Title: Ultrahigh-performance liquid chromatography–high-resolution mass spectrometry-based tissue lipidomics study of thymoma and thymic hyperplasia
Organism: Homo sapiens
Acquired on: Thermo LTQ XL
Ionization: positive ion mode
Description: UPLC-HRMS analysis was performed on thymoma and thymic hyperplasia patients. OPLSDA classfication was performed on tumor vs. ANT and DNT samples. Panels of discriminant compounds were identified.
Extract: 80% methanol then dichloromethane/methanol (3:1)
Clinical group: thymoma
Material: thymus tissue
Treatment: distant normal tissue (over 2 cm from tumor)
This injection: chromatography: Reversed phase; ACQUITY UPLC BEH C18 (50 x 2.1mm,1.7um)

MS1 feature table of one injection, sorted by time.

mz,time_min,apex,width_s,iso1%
198.681,16.40,1.1e4,8,-
760.771,16.40,1.1e4,6,-
831.725,16.40,9.1e3,18,-
217.691,16.40,8.1e3,10,-
917.696,16.41,3.6e4,7,61
876.711,16.41,2.3e4,12,32
102.869,16.43,9.6e4,7,-
1068.344,16.43,3.7e4,7,107
952.828,16.43,2.0e4,7,80
102.980,16.43,1.9e4,5,-
224.195,16.43,1.4e4,7,33
198.679,16.43,8.4e3,7,-
224.446,16.43,8.2e3,7,-
830.842,16.44,3.6e4,9,-
870.808,16.44,1.7e4,9,69
871.726,16.44,1.7e4,10,51
908.766,16.44,1.0e4,8,-
901.721,16.46,6.8e4,8,57
102.309,16.46,3.6e4,5,-
755.693,16.46,2.3e4,12,-
105.200,16.46,1.7e4,4,-
896.873,16.46,1.3e4,7,-
870.668,16.46,1.0e4,8,-
972.798,16.46,9.3e3,7,93
870.853,16.46,7.2e3,8,-
974.813,16.48,7.0e4,7,55
875.708,16.48,4.0e4,11,-
856.857,16.48,3.0e4,10,60
102.421,16.48,2.0e4,5,-
196.791,16.48,1.8e4,8,-
837.815,16.48,1.2e4,7,51
924.757,16.48,7.6e3,4,-
804.779,16.51,7.6e4,5,50
754.690,16.51,4.8e4,13,-
778.761,16.51,2.3e4,5,42
823.820,16.51,1.2e4,6,44
833.741,16.52,8.4e4,10,-
849.836,16.52,3.1e4,6,62
830.793,16.54,8.7e3,8,49
872.790,16.54,7.5e3,6,-
